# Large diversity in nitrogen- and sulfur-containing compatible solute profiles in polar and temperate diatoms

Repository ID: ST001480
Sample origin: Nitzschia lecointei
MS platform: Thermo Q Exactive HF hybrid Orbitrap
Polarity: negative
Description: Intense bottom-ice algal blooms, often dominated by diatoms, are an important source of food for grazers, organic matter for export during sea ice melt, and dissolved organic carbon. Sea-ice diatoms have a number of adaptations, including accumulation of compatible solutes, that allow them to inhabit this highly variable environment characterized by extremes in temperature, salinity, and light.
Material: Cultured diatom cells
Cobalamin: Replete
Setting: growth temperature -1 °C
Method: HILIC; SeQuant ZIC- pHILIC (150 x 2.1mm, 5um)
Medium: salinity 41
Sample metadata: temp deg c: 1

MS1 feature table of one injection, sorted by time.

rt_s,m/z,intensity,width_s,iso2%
742,134.035,4.7e5,7,-
742,101.060,1.4e5,13,-
742,80.011,1.3e5,11,-
742,339.905,1.1e5,11,-
742,94.029,8.5e4,8,-
743,156.942,1.5e5,17,-
743,194.906,1.3e5,60,-
743,112.998,1.3e5,29,-
744,503.163,5.1e5,30,-
745,121.029,5.0e5,14,-
745,193.035,1.4e5,14,-
746,324.032,8.5e4,7,-
747,60.980,4.5e5,7,-
747,164.046,9.7e4,7,-
748,206.163,1.4e5,15,-
748,141.001,1.2e5,10,-
749,399.047,2.1e5,8,-
749,163.024,1.4e5,17,-
749,87.044,1.2e5,8,-
750,78.958,2.0e5,19,-
750,87.019,1.2e5,15,-
750,165.078,1.0e5,7,-
750,134.981,9.9e4,8,-
750,202.073,9.7e4,7,-
750,174.067,8.4e4,7,-
750,121.051,5.3e5,9,-
750,130.040,4.7e5,9,-
750,131.035,4.7e5,8,-
750,118.040,3.5e5,11,-
750,133.051,3.3e5,9,-
750,147.067,2.8e5,9,-
750,146.072,2.3e5,8,-
750,172.062,1.7e5,36,-
750,190.073,1.6e5,14,-
750,61.010,1.5e5,16,-
750,216.089,1.2e5,7,-
750,164.082,8.8e4,6,-
752,168.043,5.8e5,16,-
752,148.051,5.3e5,8,-
752,107.043,3.2e5,10,-
752,122.035,3.0e5,8,-
752,186.078,2.9e5,9,-
752,227.444,2.2e5,13,-
752,180.958,1.9e5,34,-
752,91.021,1.9e5,18,-
752,183.067,1.4e5,6,-
752,115.075,1.3e5,26,-
752,60.869,6.7e5,24,-
752,60.947,3.1e5,23,-
752,108.019,2.8e5,4,-
752,60.973,2.0e5,13,-
752,154.947,1.6e5,46,-
752,160.051,1.4e5,21,-
752,504.167,1.4e5,19,-
752,134.071,1.1e5,7,-
753,103.003,2.7e5,20,-
753,320.140,2.1e5,14,-
754,61.027,3.2e5,29,-
754,140.965,2.3e5,32,-
754,61.010,1.7e5,21,-
754,73.028,1.5e5,19,-
755,61.998,2.0e5,17,-
755,123.901,1.3e5,29,-
756,244.142,1.9e5,16,-
756,113.023,1.2e5,15,-
756,206.952,1.0e5,7,-
757,61.004,2.5e5,18,-
757,88.003,1.3e5,9,-
757,341.110,1.0e5,10,-
758,115.003,2.8e5,19,-
758,157.012,1.1e5,13,-
759,61.115,6.3e5,8,-
759,120.056,5.2e5,6,-
760,171.067,4.0e5,11,-
760,61.017,3.2e5,20,-
760,177.078,2.3e5,20,-
760,144.056,2.2e5,13,-
760,85.028,1.2e5,11,-
761,261.073,2.6e5,10,-
761,156.942,2.2e5,27,-
761,227.446,2.1e5,21,-
761,89.023,1.5e5,22,-
761,238.949,9.1e4,10,-
762,61.115,6.0e5,5,-
762,60.869,5.4e5,7,-
762,61.027,2.7e5,12,-
762,80.916,1.2e5,17,-
763,132.983,3.4e5,20,-
763,172.976,1.8e5,27,-
763,137.035,1.5e5,10,-
765,82.040,6.3e5,6,-
765,136.051,6.1e5,13,-
765,82.029,6.0e5,5,-
765,163.062,5.7e5,11,-
765,134.035,5.4e5,11,-
765,157.051,5.2e5,14,-
765,81.045,4.8e5,8,-
765,159.067,4.4e5,11,-
765,111.055,3.6e5,7,-
765,108.019,3.5e5,9,-
765,124.051,3.1e5,9,-
765,147.067,3.0e5,11,-
765,125.035,2.9e5,6,-
765,93.008,2.8e5,8,-
765,138.066,2.7e5,32,-
765,111.019,2.7e5,9,-
765,99.019,2.6e5,11,-
765,161.046,2.4e5,6,-
765,149.046,2.3e5,13,-
765,214.081,2.1e5,9,-
765,187.062,2.0e5,11,-
765,121.040,1.9e5,12,-
765,173.083,1.9e5,22,-
765,190.073,1.7e5,11,-
765,166.062,1.5e5,8,-
765,108.056,1.3e5,9,-
765,96.056,1.3e5,8,-
765,100.039,8.2e4,9,-
766,134.046,3.4e5,13,-
767,133.051,3.9e5,12,-
767,148.961,2.2e5,20,-
769,116.928,5.0e5,66,-
769,75.993,2.2e5,77,-
769,206.163,1.3e5,13,-
770,146.024,1.2e5,7,-
771,213.074,1.8e5,7,-
772,322.045,1.7e5,15,-
774,243.049,5.4e5,12,-
774,146.045,4.6e5,5,-
774,453.120,4.1e5,3,-
774,96.969,1.6e5,24,-
774,346.056,1.5e5,17,-
774,88.003,1.3e5,14,-
775,261.060,6.8e5,12,-
775,61.017,4.5e5,6,-
775,90.009,3.9e5,9,-
775,89.013,1.6e5,11,-
775,89.023,8.5e4,10,-
776,437.129,3.5e5,13,-
776,260.064,2.7e5,15,-
776,242.053,2.5e5,13,-
777,131.035,5.2e5,10,-
777,130.040,5.0e5,11,-
777,200.986,2.2e5,13,-
777,133.040,1.6e5,14,-
779,122.035,5.1e5,10,-
779,118.040,4.0e5,6,-
779,437.115,3.8e5,10,-
779,93.008,3.3e5,11,-
779,149.046,2.6e5,8,-
779,65.997,2.1e5,10,-
779,161.046,2.0e5,13,-
779,137.035,1.9e5,20,-
779,138.066,1.8e5,12,-
779,99.019,1.7e5,12,-
779,116.024,1.6e5,33,-
779,190.073,1.6e5,14,-
779,198.078,1.4e5,6,-
779,96.056,1.3e5,10,-
779,202.073,1.3e5,13,-
779,831.301,1.2e5,8,-
779,533.082,8.3e4,7,-
780,213.074,1.9e5,6,-
780,61.009,1.5e5,18,-
780,453.093,1.3e5,15,-
780,283.638,7.8e4,8,-
780,101.060,7.3e4,11,-
781,665.216,2.8e5,23,-
781,146.072,1.7e5,12,-
781,177.078,1.4e5,6,-
781,206.163,8.4e4,9,-
782,157.012,1.1e5,19,-
783,96.008,1.7e5,177,-
784,76.990,2.1e5,71,-
784,426.023,1.6e5,28,-
784,143.107,1.5e5,31,-
785,412.195,1.1e5,9,-
786,179.056,5.7e5,10,-
786,565.049,2.3e5,10,-
786,141.001,1.4e5,56,-
786,339.904,1.1e5,12,-
786,111.019,9.6e4,8,-
787,95.979,1.9e5,21,-
788,115.075,1.6e5,43,-
789,61.115,6.4e5,24,-
789,60.869,6.1e5,10,-
789,61.017,4.9e5,13,-
789,274.153,2.0e5,13,-
789,123.901,1.2e5,22,-
790,241.012,3.3e5,10,-
791,61.036,2.8e5,23,-
791,274.161,1.2e5,11,-
791,89.023,1.2e5,5,-
792,135.029,1.3e5,12,-
792,346.056,9.3e4,6,-
792,237.125,1.5e5,49,-
793,88.003,1.1e5,8,-
794,323.145,6.6e5,12,-
795,111.019,1.1e5,5,-
795,201.644,1.1e5,12,-
